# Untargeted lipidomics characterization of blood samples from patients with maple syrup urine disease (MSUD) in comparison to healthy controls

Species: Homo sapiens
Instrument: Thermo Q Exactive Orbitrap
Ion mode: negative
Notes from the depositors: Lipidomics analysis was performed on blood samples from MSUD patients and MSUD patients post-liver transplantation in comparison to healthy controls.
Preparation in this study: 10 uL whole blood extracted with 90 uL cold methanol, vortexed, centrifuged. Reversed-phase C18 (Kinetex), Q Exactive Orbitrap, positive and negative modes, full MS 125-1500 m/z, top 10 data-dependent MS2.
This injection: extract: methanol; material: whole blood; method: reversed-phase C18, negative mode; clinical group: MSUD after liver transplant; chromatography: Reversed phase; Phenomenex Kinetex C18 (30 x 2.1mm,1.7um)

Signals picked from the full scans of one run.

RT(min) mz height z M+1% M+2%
4.07 534.3551 2.4e4 - - -
4.07 299.1140 2.1e4 - - -
4.07 779.5788 2.1e4 - - -
4.07 283.2283 1.9e4 - - -
4.07 561.4380 1.9e4 - - -
4.07 627.5207 1.9e4 - - -
4.08 134.8934 1.8e5 - - -
4.08 236.0783 1.6e5 - - -
4.08 365.2662 1.4e5 1 22 -
4.08 403.2644 8.7e4 1 33 -
4.08 136.8904 6.3e4 - - -
4.08 411.0944 2.8e4 - - -
4.08 681.5316 2.7e4 - - -
4.08 595.3768 2.5e4 - - -
4.08 310.1778 2.4e4 - - -
4.08 253.1448 2.1e4 - - -
4.08 343.1401 2.0e4 - - -
4.08 231.1236 1.8e4 - - -
4.08 699.4771 4.9e4 - - -
4.08 510.3648 4.4e4 - - -
4.08 392.3087 3.2e4 - - -
4.08 367.2324 2.8e4 - - -
4.08 313.1917 2.6e4 - - -
4.08 418.9745 2.0e4 - - -
4.08 240.9689 1.9e4 - - -
4.08 421.2268 1.9e4 - - -
4.08 275.1140 1.9e4 - - -
4.08 305.2487 1.9e4 - - -
4.08 283.2518 1.6e4 - - -
4.09 613.5605 6.7e4 - - -
4.09 417.3407 4.2e4 - - -
4.09 653.5366 2.0e4 - - -
4.10 229.0716 2.1e4 - - -
4.11 385.1018 2.4e4 - - -
4.11 298.2473 2.2e4 - - -
4.11 539.3262 1.7e4 - - -
4.12 219.0871 2.3e4 - - -
4.12 339.1830 2.3e4 - - -
4.12 613.3963 2.2e4 - - -
4.12 322.0865 2.1e4 - - -
4.13 585.5289 1.1e5 1 45 -
4.13 321.2108 3.7e4 - - -
4.13 403.3251 3.5e4 - - -
4.13 443.3018 2.4e4 - - -
4.13 198.1130 2.1e4 - - -
4.13 749.5333 2.1e4 - - -
4.13 381.2468 2.0e4 - - -
4.13 169.0497 1.7e4 - - -
4.13 511.3586 4.8e4 - - -
4.13 461.3331 4.6e4 - - -
4.13 729.6266 2.1e4 - - -
4.14 650.1398 4.8e4 - - -
4.14 167.0704 2.2e4 - - -
4.14 282.1714 1.7e4 - - -
4.14 277.2176 1.6e4 - - -
4.15 299.1869 2.1e4 - - -
4.15 704.5695 2.0e4 - - -
4.15 875.6705 1.9e4 - - -
4.15 471.3332 1.8e4 - - -
4.15 285.1710 1.8e4 - - -
4.16 239.2017 2.0e4 - - -
4.16 843.5940 1.7e4 - - -
4.16 135.0439 1.6e4 - - -
4.16 231.1237 1.5e4 - - -
4.17 450.2969 2.6e4 - - -
4.17 679.5501 2.5e4 - - -
4.17 619.4835 2.4e4 - - -
4.17 421.2268 2.0e4 - - -
4.17 623.3450 1.9e4 - - -
4.17 172.1415 1.6e4 - - -
4.17 495.4424 1.6e4 - - -
4.18 299.1592 3.4e4 - - -
4.18 425.1101 3.0e4 - - -
4.18 614.5636 3.0e4 - - -
4.18 764.5578 2.9e4 - - -
4.18 512.3615 2.0e4 - - -
4.18 338.2399 2.0e4 - - -
4.18 240.9690 1.9e4 - - -
4.18 389.3361 1.8e4 - - -
4.19 397.1600 5.7e4 - - -
4.19 311.1541 2.7e4 - - -
4.19 283.2808 2.5e4 - - -
4.19 623.5738 2.3e4 - - -
4.19 423.4213 2.3e4 - - -
4.19 297.1707 2.2e4 - - -
4.19 261.1345 2.0e4 - - -
4.19 197.0814 2.0e4 - - -
4.19 339.2205 2.0e4 - - -
4.19 153.8675 1.9e4 - - -
4.19 209.9486 2.4e5 - - -
4.19 367.2618 4.2e4 - - -
4.19 375.1666 1.8e4 - - -
4.19 237.9503 1.7e4 - - -
4.20 700.5295 2.1e4 - - -
4.20 313.1918 2.0e4 - - -
4.20 555.2210 1.9e4 - - -
4.21 373.1871 1.9e4 - - -
4.22 341.1744 3.1e4 - - -
4.22 614.3585 2.1e4 - - -
4.22 678.5531 1.9e4 - - -
4.22 437.2911 2.1e4 - - -
4.22 167.8335 1.5e4 - - -
4.24 259.1553 2.2e4 - - -
4.25 387.2029 2.0e4 - - -
4.26 764.5576 2.0e4 - - -
4.26 299.1868 1.7e4 - - -
4.26 509.3622 1.2e5 - - -
4.26 261.1345 1.9e4 - - -
4.26 445.2410 1.7e4 - - -
4.27 637.3610 2.6e4 - - -
4.27 179.0738 2.0e4 - - -
4.27 178.9774 1.9e4 - - -
4.27 269.1395 1.8e4 - - -
4.27 439.1255 1.6e4 - - -
4.28 339.2205 1.9e4 - - -
4.28 714.5094 1.8e4 - - -
4.28 253.1448 1.8e4 - - -
4.28 341.1460 1.7e4 - - -
4.28 315.2543 1.7e4 - - -
4.28 151.0390 1.5e4 - - -
4.28 255.2151 1.5e4 - - -
4.29 323.1690 9.2e4 - - -
4.29 677.5517 3.4e4 - - -
4.29 700.4816 3.2e4 - - -
4.29 259.1554 2.2e4 - - -
4.29 795.5511 2.1e4 - - -
4.29 851.6627 2.0e4 - - -
4.29 653.5359 1.9e4 - - -
4.29 774.6371 1.6e4 - - -
4.30 275.1503 2.0e4 - - -
4.30 169.0497 1.8e4 - - -
4.30 571.3501 1.7e4 - - -
4.30 651.5209 1.7e4 - - -
4.30 343.1400 1.6e4 - - -
4.31 341.2233 1.8e4 - - -
4.31 435.2027 1.6e4 - - -
4.31 299.2230 1.6e4 - - -
4.31 536.3814 3.6e4 - - -
4.31 195.1497 1.8e4 - - -
4.31 678.5529 1.7e4 - - -
4.32 312.2991 2.3e4 - - -
4.32 695.4138 1.9e4 - - -
4.32 303.1451 1.6e4 - - -
4.32 265.9471 1.6e4 - - -
4.33 788.5457 2.1e4 - - -
4.34 623.5738 2.6e4 - - -
4.34 132.8666 2.6e4 - - -
4.34 709.4299 2.5e4 - - -
4.34 557.3335 2.0e4 - - -
4.34 297.1707 1.7e4 - - -
4.34 225.0251 1.6e4 - - -
4.34 283.1554 1.5e4 - - -
4.34 251.0959 1.4e4 - - -
4.34 382.3777 1.4e4 - - -
4.34 214.1526 2.1e4 - - -
4.34 459.2259 2.1e4 - - -
4.34 200.0923 1.9e4 - - -
4.34 231.1236 1.8e4 - - -
4.34 143.9903 1.7e4 - - -
4.34 144.0443 1.6e4 - - -
4.35 485.0036 6.5e4 - - -
4.35 649.0102 3.6e4 - - -
4.35 664.9840 2.9e4 - - -
4.35 819.5511 2.3e4 - - -
4.35 347.1349 2.2e4 - - -
4.35 399.1172 2.1e4 - - -
4.35 483.1520 2.1e4 - - -
4.35 299.1139 2.0e4 - - -
4.35 339.2214 2.0e4 - - -
4.35 423.4213 1.9e4 - - -
4.35 282.1713 1.7e4 - - -
4.35 240.9689 1.5e4 - - -
4.36 412.1206 3.0e4 - - -
4.36 674.2197 3.0e4 - - -
4.36 283.1192 2.0e4 - - -
4.36 134.8637 1.8e4 - - -
4.37 311.1839 3.0e4 - - -
4.37 411.1663 2.8e4 - - -
4.37 197.0814 2.3e4 - - -
4.38 704.5693 2.2e4 - - -
4.38 571.3493 2.1e4 - - -
4.39 224.0276 2.0e4 - - -
4.39 384.1468 1.9e4 - - -
4.39 440.1518 1.7e4 - - -
4.39 324.1723 1.7e4 - - -
4.40 327.1452 1.7e4 - - -
4.40 470.2614 1.5e4 - - -
4.41 443.3018 2.3e4 - - -
4.41 130.0578 1.7e4 - - -
4.42 212.9788 4.0e4 - - -
4.42 582.9807 3.4e4 - - -
4.42 555.2207 2.0e4 - - -
4.42 746.9870 1.9e4 - - -
4.42 143.8674 1.8e4 - - -
4.43 248.0802 2.6e4 - - -
4.43 375.1666 2.3e4 - - -
4.43 731.0133 2.2e4 - - -
4.43 633.0358 2.2e4 - - -
4.43 613.3961 2.0e4 - - -
4.43 247.1188 1.9e4 - - -
